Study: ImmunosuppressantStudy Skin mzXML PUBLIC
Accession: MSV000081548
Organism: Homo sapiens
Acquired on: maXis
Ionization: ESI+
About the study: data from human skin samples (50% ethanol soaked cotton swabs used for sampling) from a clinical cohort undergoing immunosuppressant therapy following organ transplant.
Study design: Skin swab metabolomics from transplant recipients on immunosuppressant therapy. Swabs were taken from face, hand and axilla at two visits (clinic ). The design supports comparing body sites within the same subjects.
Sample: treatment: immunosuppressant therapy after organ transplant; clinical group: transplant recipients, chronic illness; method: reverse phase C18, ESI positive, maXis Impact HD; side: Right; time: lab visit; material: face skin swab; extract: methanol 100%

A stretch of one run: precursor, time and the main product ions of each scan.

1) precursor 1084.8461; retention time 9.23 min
1084.844 127
327.289 25
311.295 22
284.267 163
283.264 999
255.231 28

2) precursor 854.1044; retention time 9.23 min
854.105 65
421.243 22
377.215 36
355.320 21
333.186 22
313.299 33
312.298 234
311.295 998
284.267 249
283.264 999
177.113 22
133.086 39

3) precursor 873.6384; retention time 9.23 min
873.636 32
871.613 22
421.239 24
377.215 35
313.300 22
312.297 183
311.295 978
284.267 186
283.264 999
177.112 33
133.086 39
89.061 25

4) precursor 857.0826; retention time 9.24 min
857.085 999
855.106 42
854.604 103
854.102 61
527.348 18
485.312 21
421.239 31
377.215 60
333.189 25
313.302 35
312.298 195
311.295 847
285.270 27
284.267 186
283.263 834
177.112 20

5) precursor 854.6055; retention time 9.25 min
854.605 78
852.127 24
421.242 30
377.215 41
313.301 29
312.298 227
311.294 999
285.269 34
284.267 212
283.263 883
177.112 28
133.086 34

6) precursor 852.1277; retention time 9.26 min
377.215 40
333.190 27
313.302 22
312.297 218
311.295 999
284.266 209
283.263 991
177.112 26
133.086 45

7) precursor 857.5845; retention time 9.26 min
857.585 720
855.609 43
855.107 85
854.605 89
854.102 92
421.242 46
377.216 56
355.319 23
333.189 26
313.301 32
312.297 248
311.295 999
285.268 58
284.266 216
283.263 915

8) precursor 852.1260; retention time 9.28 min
421.240 32
377.214 28
313.302 25
312.298 218
311.294 999
285.269 29
284.266 188
283.263 956
177.113 22
133.086 29

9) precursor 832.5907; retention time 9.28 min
832.590 67
421.240 32
377.215 39
333.187 31
313.301 24
312.297 272
311.294 999
285.269 26
284.266 224
283.263 989
177.112 30
133.086 35

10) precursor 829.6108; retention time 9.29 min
829.607 23
421.242 24
377.214 29
313.301 32
312.297 191
311.294 999
285.270 28
284.266 200
283.263 901
177.114 25
133.086 32

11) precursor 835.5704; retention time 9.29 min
835.570 780
833.598 41
833.089 48
832.588 90
832.089 80
499.328 22
421.240 60
378.216 22
377.215 62
333.190 28
313.301 37
312.297 324
311.294 990
285.267 34
284.266 296
283.263 999
177.108 21
133.088 22

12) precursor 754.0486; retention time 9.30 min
751.600 619
485.347 210
467.829 216
447.294 201
438.291 229
429.278 285
411.365 260
389.251 266
371.238 238
312.301 266
311.292 999
311.254 204
289.236 229
284.262 427
283.263 603
231.193 411
227.199 371
186.133 210
175.130 377
173.153 844
117.092 309
115.112 254

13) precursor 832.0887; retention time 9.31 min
832.087 63
830.112 23
829.604 21
421.240 21
377.213 40
312.297 190
311.294 953
285.269 22
284.266 199
283.263 999
177.112 25
133.086 34

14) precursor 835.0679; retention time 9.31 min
835.067 999
833.089 65
832.588 110
832.088 62
421.239 37
377.213 55
333.188 26
313.299 32
312.297 213
311.294 852
285.268 20
284.266 200
283.262 852

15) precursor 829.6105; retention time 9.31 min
829.603 20
377.215 24
313.299 24
312.296 190
311.294 980
284.266 172
283.262 999
133.086 34

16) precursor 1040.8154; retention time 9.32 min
1040.814 109
327.289 20
311.294 22
284.266 158
283.263 999
255.231 26

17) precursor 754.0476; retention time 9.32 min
754.052 227
751.606 654
751.542 214
738.516 223
699.986 227
671.448 198
613.425 211
554.370 233
545.368 236
525.351 255
468.294 252
421.238 204
371.244 243
312.297 495
311.292 811
283.262 862
233.173 227
227.199 268
214.157 287
173.153 999
117.092 479
115.112 440

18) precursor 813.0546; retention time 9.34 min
813.055 927
811.077 49
810.576 68
810.072 47
485.307 22
421.244 52
377.215 55
333.188 31
313.302 63
312.297 262
311.294 967
285.268 42
284.266 275
283.263 999
133.085 23

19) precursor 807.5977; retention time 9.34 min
805.563 25
805.058 26
804.556 26
421.239 24
377.214 36
313.301 21
312.297 219
311.294 910
284.266 187
283.263 999
177.112 21
133.086 28

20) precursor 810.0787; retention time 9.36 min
810.075 45
421.241 23
377.216 41
313.301 23
312.299 187
311.295 990
284.267 178
283.264 999
177.111 21
133.086 29

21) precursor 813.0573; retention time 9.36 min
813.059 999
811.078 56
810.579 102
810.076 44
421.243 35
377.215 56
333.189 23
313.301 33
312.298 231
311.295 730
285.270 28
284.266 200
283.264 754

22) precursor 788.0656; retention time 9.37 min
788.064 31
786.559 31
786.055 20
786.010 20
785.556 60
421.244 21
377.216 34
333.187 33
327.291 29
313.301 27
312.298 211
311.295 999
309.281 21
285.272 26
284.267 230
283.263 906
177.112 45
133.087 45
89.063 23

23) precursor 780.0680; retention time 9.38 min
777.579 40
777.010 21
443.277 25
377.213 35
339.325 27
313.302 48
312.297 256
311.295 999
284.264 36
283.263 110
177.110 23
133.086 41

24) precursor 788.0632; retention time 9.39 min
788.065 29
786.553 24
785.554 38
377.212 50
333.189 31
313.300 42
312.298 300
311.294 999
285.270 26
284.266 206
283.263 967
239.237 24
177.113 37
133.086 36

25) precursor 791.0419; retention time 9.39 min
791.042 809
789.063 48
788.565 39
788.065 54
513.339 23
421.240 37
378.216 20
377.212 62
333.187 29
313.299 24
312.297 227
311.294 999
285.269 41
284.266 198
283.263 925

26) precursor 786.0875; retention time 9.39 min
783.546 41
783.047 27
782.541 28
377.215 25
313.297 28
312.298 224
311.295 999
285.270 24
284.267 194
283.263 919
177.112 29
133.086 35

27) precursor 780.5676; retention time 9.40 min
780.570 31
778.576 28
777.574 31
421.243 41
377.213 21
339.323 29
313.301 28
312.297 273
311.295 999
284.264 52
283.263 190
133.085 26

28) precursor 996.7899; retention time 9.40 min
996.790 141
327.289 25
311.293 27
285.268 23
284.266 195
283.263 999
255.231 42

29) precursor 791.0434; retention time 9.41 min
791.043 999
789.065 38
788.561 58
788.063 40
421.240 32
377.214 42
333.190 22
313.300 26
312.298 200
311.294 744
285.269 24
284.266 193
283.263 758

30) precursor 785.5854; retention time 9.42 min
783.046 20
782.547 26
377.213 22
312.297 178
311.295 999
284.266 138
283.263 894
133.087 47
